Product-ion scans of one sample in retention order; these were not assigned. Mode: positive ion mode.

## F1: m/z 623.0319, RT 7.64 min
{289.930[58] 331.942[110] 351.950[72] 393.962[250] 413.969[159] 415.966[118] 455.982[229] 457.976[62] 475.990[222] 477.984[365] 540.003[999] 541.006[82] 558.015[330] 623.032[812]}

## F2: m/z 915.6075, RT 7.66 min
{194.981[18] 299.243[28] 645.343[51] 673.382[39] 855.225[23] 857.201[16] 915.605[999]}

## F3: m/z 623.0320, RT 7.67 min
{289.929[85] 331.943[139] 351.952[98] 393.962[248] 413.969[155] 415.966[142] 455.981[204] 457.978[79] 475.988[249] 477.984[410] 540.005[999] 541.009[95] 558.015[391] 623.033[833]}

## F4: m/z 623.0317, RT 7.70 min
{289.930[78] 331.943[137] 351.950[72] 393.963[252] 413.970[166] 415.966[141] 455.982[217] 457.978[70] 475.990[274] 477.985[392] 540.003[999] 541.008[95] 558.016[313] 623.032[809]}

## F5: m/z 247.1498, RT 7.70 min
{83.025[47] 107.028[114] 120.050[38] 124.057[999] 125.061[44] 148.060[260] 154.048[48] 165.089[102]}

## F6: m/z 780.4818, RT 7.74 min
{80.910[32] 194.980[163] 198.952[145] 344.133[65] 359.024[37] 456.256[47] 725.521[52] 777.384[39] 780.481[999]}

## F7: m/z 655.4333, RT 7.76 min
{169.106[51] 213.140[42] 244.114[113] 245.114[101] 269.232[67] 283.251[138] 310.201[46] 311.284[57] 427.245[43] 445.265[218] 446.270[108] 460.290[831] 461.296[256] 655.434[999]}

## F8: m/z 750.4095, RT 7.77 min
{135.088[34] 239.219[44] 576.504[31] 577.519[327] 578.523[109] 579.526[47] 709.382[999] 710.387[565] 711.385[511] 712.381[207] 750.403[35]}

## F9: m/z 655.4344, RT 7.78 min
{197.109[90] 213.135[71] 244.113[455] 269.236[86] 283.248[259] 297.264[172] 311.284[105] 427.252[208] 445.267[400] 446.267[111] 460.288[999] 461.291[228] 653.280[64] 655.435[986]}

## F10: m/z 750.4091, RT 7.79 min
{109.069[32] 577.516[312] 578.524[112] 579.527[66] 709.383[999] 710.386[494] 711.383[554] 712.380[203] 713.387[38]}

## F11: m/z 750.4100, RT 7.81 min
{265.235[32] 313.265[34] 575.500[34] 577.517[272] 578.519[102] 579.531[32] 709.383[999] 710.386[453] 711.382[624] 712.385[244] 713.394[33]}

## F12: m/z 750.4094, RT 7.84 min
{577.519[207] 578.518[82] 709.383[999] 710.384[584] 711.383[608] 712.385[262] 713.387[42]}

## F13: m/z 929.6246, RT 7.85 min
{645.349[39] 646.344[44] 687.397[29] 793.496[41] 929.623[999]}

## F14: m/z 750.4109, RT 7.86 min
{577.519[195] 578.517[69] 709.385[999] 710.387[553] 711.381[610] 712.385[215] 713.381[58]}

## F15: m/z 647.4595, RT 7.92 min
{147.090[82] 189.143[34] 244.112[44] 291.102[29] 347.164[152] 403.235[43] 441.288[211] 442.290[47] 443.295[31] 585.534[38] 608.420[80] 609.417[33] 645.312[62] 647.459[999]}

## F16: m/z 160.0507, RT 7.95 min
{103.022[55] 105.036[89] 115.023[258] 117.026[222] 120.027[47] 130.036[999] 131.041[133] 132.052[301] 143.045[260] 158.034[68] 160.051[495]}

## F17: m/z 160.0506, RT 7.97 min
{115.023[243] 116.024[45] 117.027[250] 129.028[39] 130.036[999] 131.042[155] 132.052[181] 142.040[44] 143.045[229] 158.034[51] 160.052[319]}

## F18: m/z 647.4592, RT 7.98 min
{90.941[35] 147.090[84] 197.056[42] 235.031[32] 244.112[45] 291.099[79] 310.201[37] 347.167[243] 348.172[61] 441.288[157] 442.298[58] 591.394[46] 608.417[69] 647.457[999]}

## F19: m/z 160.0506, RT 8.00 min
{103.021[37] 115.023[233] 116.032[43] 117.027[157] 130.036[999] 131.043[76] 132.051[204] 142.037[68] 143.045[282] 144.053[59] 158.035[70] 160.050[323]}

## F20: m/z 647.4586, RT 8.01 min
{147.051[56] 147.091[100] 189.141[82] 244.109[81] 291.104[70] 347.167[209] 385.217[52] 441.286[176] 442.284[87] 585.525[47] 591.398[67] 645.328[38] 645.551[50] 647.460[999]}

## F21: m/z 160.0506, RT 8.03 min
{115.023[155] 117.027[226] 118.035[44] 120.026[46] 129.027[52] 130.037[999] 131.040[53] 132.052[265] 143.046[329] 144.048[61] 158.034[48] 160.049[352]}

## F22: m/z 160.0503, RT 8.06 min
{115.022[100] 117.025[148] 118.033[63] 130.036[999] 131.042[130] 132.052[281] 133.037[39] 142.038[84] 143.046[294] 160.051[339]}

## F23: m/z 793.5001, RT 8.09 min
{124.907[44] 176.969[69] 194.981[349] 198.953[654] 200.961[37] 216.966[105] 537.256[37] 603.539[115] 625.506[41] 791.489[95] 793.499[999]}

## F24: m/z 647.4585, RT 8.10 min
{244.113[79] 291.099[75] 347.167[241] 348.174[84] 385.219[50] 403.231[50] 441.289[198] 442.286[71] 645.567[63] 647.460[999]}

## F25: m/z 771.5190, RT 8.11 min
{194.982[999] 195.985[38] 283.249[152] 311.282[105] 340.311[32] 368.341[66] 577.519[78] 578.521[44] 579.531[31] 599.499[51] 771.521[89]}

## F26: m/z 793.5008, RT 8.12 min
{194.981[491] 198.952[741] 199.957[64] 216.899[54] 216.965[102] 366.324[45] 437.207[45] 515.273[73] 603.534[74] 625.523[55] 791.489[104] 793.501[999]}

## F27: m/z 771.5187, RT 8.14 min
{194.982[999] 195.984[53] 283.249[77] 311.284[92] 577.521[149] 578.523[77] 599.505[57] 771.520[113]}

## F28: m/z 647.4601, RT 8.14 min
{105.038[61] 123.011[66] 147.091[87] 189.139[78] 244.115[53] 291.108[70] 347.165[268] 385.223[59] 441.282[226] 442.295[62] 644.349[67] 645.327[68] 645.561[63] 647.459[999]}

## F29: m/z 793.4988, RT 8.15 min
{176.969[58] 194.982[266] 198.953[592] 216.966[77] 311.287[37] 437.188[35] 511.232[37] 515.276[38] 603.545[42] 791.480[69] 793.499[999]}

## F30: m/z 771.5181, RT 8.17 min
{194.981[999] 195.986[39] 311.282[32] 577.516[138] 578.522[54] 599.502[40] 600.502[34] 771.514[119]}

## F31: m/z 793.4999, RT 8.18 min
{171.039[36] 176.972[39] 194.981[320] 198.953[844] 216.964[159] 441.226[35] 463.217[49] 537.266[37] 603.532[70] 625.519[36] 790.413[38] 791.506[64] 793.496[999]}

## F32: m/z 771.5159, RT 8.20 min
{194.982[999] 195.984[51] 577.516[139] 578.522[69] 771.516[141]}

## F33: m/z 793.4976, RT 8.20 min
{146.980[38] 176.972[48] 194.981[320] 198.954[495] 216.966[56] 301.200[43] 437.195[35] 515.271[50] 537.250[52] 603.540[72] 604.530[38] 791.415[40] 791.482[116] 793.500[999]}

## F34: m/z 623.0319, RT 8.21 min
{269.922[66] 289.931[131] 331.944[178] 351.950[108] 393.965[272] 413.970[165] 415.966[186] 455.983[198] 475.988[264] 477.987[332] 540.005[999] 541.006[93] 558.015[372] 623.030[809]}

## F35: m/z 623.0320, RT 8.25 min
{289.933[80] 331.943[104] 333.941[73] 351.949[81] 393.964[232] 413.970[145] 415.964[142] 455.986[198] 475.987[178] 477.984[364] 540.004[999] 541.006[78] 558.015[354] 623.031[848]}

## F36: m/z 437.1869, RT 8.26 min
{295.141[40] 435.228[70] 437.187[999]}

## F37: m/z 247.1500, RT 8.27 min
{83.024[34] 107.028[57] 120.049[34] 124.057[999] 148.060[207] 149.063[31] 165.088[103]}

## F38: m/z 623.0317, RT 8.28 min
{289.928[101] 331.942[101] 351.952[61] 393.963[184] 413.969[171] 415.967[167] 455.984[193] 475.989[230] 477.985[447] 478.986[62] 540.004[999] 541.003[93] 558.014[367] 623.032[815]}

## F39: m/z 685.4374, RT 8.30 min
{685.437[999]}

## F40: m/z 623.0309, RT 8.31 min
{289.931[80] 331.943[129] 351.951[93] 393.962[206] 413.971[147] 415.965[161] 455.982[210] 457.977[94] 475.990[241] 477.985[339] 540.004[999] 541.006[93] 558.017[328] 623.031[907]}

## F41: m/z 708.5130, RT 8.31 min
{439.198[166] 440.205[41] 495.263[944] 496.265[330] 497.268[62] 551.326[959] 552.330[438] 553.335[37] 607.389[999] 608.395[460] 609.398[102] 663.454[564] 664.458[390] 665.460[114]}

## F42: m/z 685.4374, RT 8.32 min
{685.437[999]}

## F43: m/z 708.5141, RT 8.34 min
{439.197[162] 440.199[46] 495.263[859] 496.265[273] 497.270[58] 551.327[999] 552.330[332] 553.334[119] 607.391[901] 608.393[360] 609.397[77] 663.454[619] 664.457[292] 665.458[60]}

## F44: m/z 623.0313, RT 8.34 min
{269.921[63] 331.943[131] 351.947[80] 393.962[229] 413.972[160] 415.963[157] 455.981[216] 457.983[58] 475.986[187] 477.982[337] 540.004[999] 541.004[114] 558.016[357] 623.033[937]}

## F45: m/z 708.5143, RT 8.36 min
{439.195[203] 440.207[47] 495.262[999] 496.267[327] 497.268[56] 551.326[916] 552.331[468] 553.334[107] 607.391[975] 608.395[430] 609.396[82] 663.453[570] 664.458[268] 665.464[78]}

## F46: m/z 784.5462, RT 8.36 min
{105.037[999] 122.067[976] 124.057[735] 194.983[100] 439.199[83] 495.265[435] 496.265[135] 551.327[472] 552.333[290] 607.392[614] 608.394[238] 663.454[503] 664.457[268] 781.508[76]}

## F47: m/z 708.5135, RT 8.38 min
{439.197[175] 440.204[45] 495.263[790] 496.265[286] 497.268[89] 551.328[999] 552.330[379] 553.335[82] 607.392[839] 608.396[404] 609.397[94] 663.454[551] 664.458[367] 665.458[76]}

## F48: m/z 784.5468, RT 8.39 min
{105.037[999] 106.040[112] 122.067[939] 124.058[726] 125.059[88] 439.196[96] 495.264[459] 496.265[232] 551.328[621] 552.328[281] 607.392[793] 608.393[312] 663.453[578] 664.459[436]}

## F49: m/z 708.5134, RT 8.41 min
{439.198[151] 440.203[30] 495.263[896] 496.268[250] 497.270[75] 551.327[999] 552.332[402] 553.335[62] 607.391[862] 608.393[450] 609.398[67] 663.453[538] 664.459[303] 665.459[64]}

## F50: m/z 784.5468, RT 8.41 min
{105.037[928] 106.041[83] 122.066[999] 124.057[850] 125.059[92] 495.264[555] 496.263[126] 551.326[728] 552.330[236] 607.391[782] 608.394[311] 609.397[84] 663.454[618] 664.458[240]}

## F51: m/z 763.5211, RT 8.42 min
{101.037[999] 102.040[86] 102.094[154] 103.096[40] 194.983[59] 457.148[33] 495.259[81] 551.330[139] 577.517[76] 607.387[115] 608.397[54] 663.455[187]}

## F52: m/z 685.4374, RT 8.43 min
{685.437[999]}

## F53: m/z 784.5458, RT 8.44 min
{105.038[888] 106.041[76] 122.066[995] 124.057[999] 125.059[105] 495.263[519] 496.264[105] 551.327[578] 552.330[266] 607.391[774] 608.394[320] 663.455[559] 664.456[286] 665.459[87]}

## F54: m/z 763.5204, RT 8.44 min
{100.077[55] 101.038[999] 102.041[105] 102.096[109] 158.938[48] 194.981[70] 198.952[90] 439.204[81] 495.262[117] 551.331[130] 552.331[62] 577.521[67] 607.389[148] 663.455[62]}

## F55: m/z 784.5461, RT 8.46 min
{105.037[838] 106.041[92] 122.066[999] 123.069[158] 124.057[793] 495.262[529] 496.266[152] 551.327[726] 552.330[237] 607.392[689] 608.391[197] 609.395[69] 663.454[469] 664.456[247]}

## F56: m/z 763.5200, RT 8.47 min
{101.038[999] 102.042[114] 102.094[174] 194.976[87] 226.930[48] 311.129[64] 495.257[58] 551.324[78] 552.327[77] 575.507[61] 577.511[69] 607.393[83] 608.406[46] 663.455[54]}

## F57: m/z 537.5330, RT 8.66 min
{158.939[33] 256.246[41] 281.281[159] 282.265[999] 283.270[206] 299.293[169] 300.301[49] 311.285[30] 537.530[36]}

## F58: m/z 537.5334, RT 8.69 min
{90.941[33] 158.942[54] 256.251[47] 281.281[169] 282.266[999] 283.269[196] 284.274[43] 299.293[162] 311.284[59]}

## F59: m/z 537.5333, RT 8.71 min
{90.942[45] 158.941[50] 226.931[55] 254.234[51] 256.250[157] 281.280[179] 282.266[999] 283.269[202] 284.280[37] 299.294[193] 300.295[37] 310.294[31] 311.283[93] 535.320[48]}

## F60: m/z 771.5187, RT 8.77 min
{194.981[999] 226.934[74] 577.518[136] 578.521[76] 599.505[44] 771.517[107]}

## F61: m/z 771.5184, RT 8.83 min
{158.938[44] 194.982[999] 195.986[51] 226.936[69] 577.520[145] 578.524[108] 579.529[34] 599.502[39] 771.520[99]}

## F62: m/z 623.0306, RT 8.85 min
{125.962[108] 287.933[83] 331.943[76] 351.953[90] 393.962[301] 413.969[137] 415.965[79] 455.983[260] 475.992[220] 477.985[310] 540.003[999] 541.007[79] 558.014[397] 623.032[968]}

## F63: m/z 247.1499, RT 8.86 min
{83.024[44] 107.028[112] 124.057[999] 125.058[59] 148.061[285] 165.089[81]}

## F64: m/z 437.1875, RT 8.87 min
{90.940[55] 379.158[62] 435.264[60] 437.188[999]}

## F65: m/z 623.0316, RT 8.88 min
{289.930[110] 331.941[147] 351.952[102] 353.945[90] 393.965[287] 413.968[179] 415.968[164] 455.984[206] 457.983[103] 475.991[266] 477.985[399] 540.003[999] 558.019[341] 623.033[891]}

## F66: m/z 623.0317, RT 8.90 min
{291.927[85] 331.943[116] 353.944[107] 393.964[248] 413.970[185] 415.968[117] 455.978[188] 457.977[93] 475.990[280] 477.985[559] 540.005[999] 541.005[122] 558.017[511] 623.031[987]}

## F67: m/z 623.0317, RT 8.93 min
{186.940[65] 331.945[115] 351.950[92] 353.947[75] 393.966[241] 413.975[126] 415.966[85] 455.983[150] 475.990[232] 477.985[287] 540.004[999] 541.006[113] 558.018[328] 623.031[902]}

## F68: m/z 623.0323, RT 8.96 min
{269.984[56] 331.943[66] 333.940[55] 351.953[67] 393.965[208] 413.971[126] 415.967[113] 455.982[314] 475.989[271] 477.985[355] 540.003[999] 541.002[108] 558.015[299] 623.032[877]}

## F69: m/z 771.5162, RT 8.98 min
{158.940[43] 194.981[999] 195.985[57] 226.937[53] 577.518[130] 578.522[64] 599.496[91] 600.500[36] 771.514[100]}

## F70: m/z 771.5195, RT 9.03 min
{194.982[999] 226.932[47] 577.519[132] 578.513[41] 599.498[56] 771.517[116]}

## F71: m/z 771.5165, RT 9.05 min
{176.967[30] 194.981[999] 195.984[72] 226.933[49] 577.517[186] 578.519[83] 599.496[51] 771.519[149]}

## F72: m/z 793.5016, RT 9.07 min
{158.938[40] 176.971[47] 194.982[445] 198.953[718] 216.966[101] 226.935[82] 301.198[36] 489.258[45] 515.272[72] 537.259[66] 538.269[50] 603.530[102] 791.489[87] 793.499[999]}

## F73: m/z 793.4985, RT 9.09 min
{158.939[34] 176.969[56] 194.982[448] 198.953[756] 199.956[39] 216.968[77] 226.932[117] 339.292[34] 511.249[39] 537.257[67] 603.547[57] 604.536[49] 791.472[44] 793.499[999]}

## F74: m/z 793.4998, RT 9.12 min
{171.039[55] 176.966[36] 194.982[551] 198.953[927] 216.967[109] 226.934[70] 301.196[41] 515.269[112] 537.259[92] 538.259[36] 603.534[173] 625.516[39] 791.486[96] 793.502[999]}

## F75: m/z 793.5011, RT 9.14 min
{176.971[33] 194.982[417] 198.953[719] 199.959[52] 216.966[140] 226.932[100] 463.214[38] 515.272[108] 537.245[50] 603.531[132] 604.541[77] 625.510[44] 791.492[63] 793.501[999]}

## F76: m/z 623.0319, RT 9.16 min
{289.930[80] 290.917[53] 331.942[147] 351.950[62] 393.962[261] 413.970[167] 415.966[139] 455.983[231] 475.989[248] 477.987[401] 540.004[999] 541.008[94] 558.015[360] 623.032[871]}

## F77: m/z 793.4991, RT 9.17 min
{184.864[39] 194.981[635] 198.953[882] 199.957[37] 216.965[67] 226.930[81] 301.201[35] 515.272[95] 537.253[33] 603.537[109] 604.542[45] 625.518[83] 791.485[51] 793.501[999]}

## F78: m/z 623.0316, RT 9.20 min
{289.931[87] 331.944[115] 351.951[116] 393.964[210] 413.971[166] 415.965[139] 455.983[209] 457.980[67] 475.988[228] 477.986[342] 540.004[999] 541.007[125] 558.015[435] 623.032[916]}

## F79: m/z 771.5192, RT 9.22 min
{194.982[999] 195.985[64] 226.933[62] 577.516[138] 578.523[63] 599.500[58] 771.518[114]}

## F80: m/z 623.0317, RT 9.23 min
{289.928[61] 331.943[120] 353.945[61] 373.955[60] 393.962[218] 413.971[110] 415.967[134] 455.980[177] 475.990[246] 477.986[384] 540.005[999] 541.009[128] 558.016[290] 623.032[868]}

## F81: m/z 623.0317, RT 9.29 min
{289.929[73] 331.943[155] 393.963[266] 395.959[72] 413.970[162] 415.966[151] 455.981[212] 457.979[76] 475.991[262] 477.985[390] 540.005[999] 541.008[79] 558.016[368] 623.031[843]}

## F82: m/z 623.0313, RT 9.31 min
{289.928[68] 331.943[100] 351.949[78] 393.964[223] 413.971[137] 415.966[163] 455.984[165] 457.979[66] 475.987[231] 477.985[334] 540.003[999] 541.006[89] 558.015[269] 623.031[841]}

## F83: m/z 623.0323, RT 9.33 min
{289.928[72] 331.943[113] 351.949[88] 393.964[231] 413.970[145] 415.966[160] 455.983[181] 457.980[58] 475.991[228] 477.986[375] 540.004[999] 541.004[91] 558.016[291] 623.032[965]}

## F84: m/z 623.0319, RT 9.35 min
{289.930[59] 331.943[117] 351.952[98] 393.963[235] 413.969[147] 415.967[126] 455.982[203] 457.980[65] 475.990[234] 477.985[370] 540.004[999] 541.005[94] 558.014[341] 623.031[822]}

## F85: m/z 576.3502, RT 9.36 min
{110.040[353] 116.040[175] 138.038[143] 178.110[251] 183.127[653] 211.125[713] 212.127[138] 223.137[999] 224.139[149] 229.139[147] 251.133[855] 252.138[153] 326.196[244] 576.348[110]}

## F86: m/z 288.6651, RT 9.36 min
{70.026[73] 86.061[80] 110.039[999] 111.042[45] 116.039[366] 138.038[82] 178.111[421] 206.110[46] 223.137[618] 224.141[80] 233.116[47] 234.105[54] 242.231[50] 251.134[225]}

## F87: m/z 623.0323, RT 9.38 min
{289.930[81] 331.943[123] 351.950[94] 393.963[270] 413.969[181] 415.966[137] 455.983[215] 457.977[77] 475.990[234] 477.984[407] 540.004[999] 541.005[107] 558.015[348] 623.031[775]}

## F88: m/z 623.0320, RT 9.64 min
{289.930[65] 331.943[120] 351.952[87] 393.962[202] 413.969[140] 415.966[138] 455.981[155] 457.980[66] 475.989[215] 477.985[377] 540.004[999] 541.006[94] 558.014[332] 623.032[887]}

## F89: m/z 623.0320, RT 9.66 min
{289.929[62] 331.943[126] 351.950[68] 393.962[231] 413.970[153] 415.966[138] 455.982[190] 457.978[64] 475.988[230] 477.985[369] 540.004[999] 541.006[92] 558.014[352] 623.032[885]}

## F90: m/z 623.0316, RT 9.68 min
{289.929[53] 331.943[111] 351.950[84] 393.963[210] 413.970[141] 415.965[120] 455.981[170] 457.979[55] 475.989[226] 477.985[362] 540.003[999] 541.006[95] 558.015[328] 623.031[850]}

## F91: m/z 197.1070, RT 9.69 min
{70.027[368] 72.043[210] 72.898[225] 98.026[660] 98.941[150] 124.082[436] 124.989[140] 132.929[610] 142.926[154] 150.943[500] 154.047[999] 168.955[166] 169.109[331] 197.106[480]}

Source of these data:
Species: Staphylococcus sp.
MS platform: impact HD
Medium: TSB
Extract: SPE HLB, 100% MeOH elution
Material: culture extract of skin isolate
Setting: human skin isolate
Data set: Human Skin Microbiome Isolates
